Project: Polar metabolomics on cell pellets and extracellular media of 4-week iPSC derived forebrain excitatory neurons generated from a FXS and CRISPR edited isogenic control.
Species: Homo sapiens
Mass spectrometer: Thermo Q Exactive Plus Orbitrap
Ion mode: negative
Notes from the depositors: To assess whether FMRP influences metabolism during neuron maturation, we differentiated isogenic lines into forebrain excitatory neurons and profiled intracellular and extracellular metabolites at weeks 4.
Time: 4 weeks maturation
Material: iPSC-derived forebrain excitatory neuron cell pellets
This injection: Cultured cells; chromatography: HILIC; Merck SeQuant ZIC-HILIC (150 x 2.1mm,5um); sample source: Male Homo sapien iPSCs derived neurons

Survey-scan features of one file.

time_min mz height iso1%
0.49 248.115 6.4e4 -
0.49 320.127 6.3e4 -
0.49 223.083 6.0e4 -
0.49 229.120 5.9e4 -
0.49 272.116 5.5e4 -
0.49 307.107 5.5e4 -
0.49 295.107 5.4e4 -
0.49 262.095 5.3e4 -
0.49 229.092 5.3e4 -
0.49 243.064 5.3e4 -
0.52 117.020 4.9e5 -
0.52 181.051 1.3e5 -
0.52 197.057 1.3e5 -
0.52 190.081 1.1e5 -
0.52 101.982 9.5e4 -
0.52 165.066 9.5e4 -
0.52 166.025 8.6e4 -
0.54 115.014 4.0e5 -
0.54 100.998 3.6e5 -
0.54 76.987 3.6e5 -
0.54 109.003 2.4e5 -
0.54 119.035 2.2e5 -
0.54 132.029 1.7e5 -
0.54 134.054 1.5e5 -
0.54 238.085 1.2e5 -
0.54 174.030 1.2e5 -
0.54 112.003 1.2e5 -
0.54 127.014 1.2e5 -
0.54 204.052 1.2e5 -
0.54 217.109 1.1e5 -
0.54 129.029 1.1e5 -
0.54 207.052 1.1e5 -
0.54 126.066 9.6e4 -
0.54 112.998 9.6e4 -
0.54 245.079 9.4e4 -
0.54 195.052 9.3e4 -
0.54 93.027 8.4e4 -
0.54 106.004 8.3e4 -
0.54 256.095 8.3e4 -
0.54 226.092 8.2e4 -
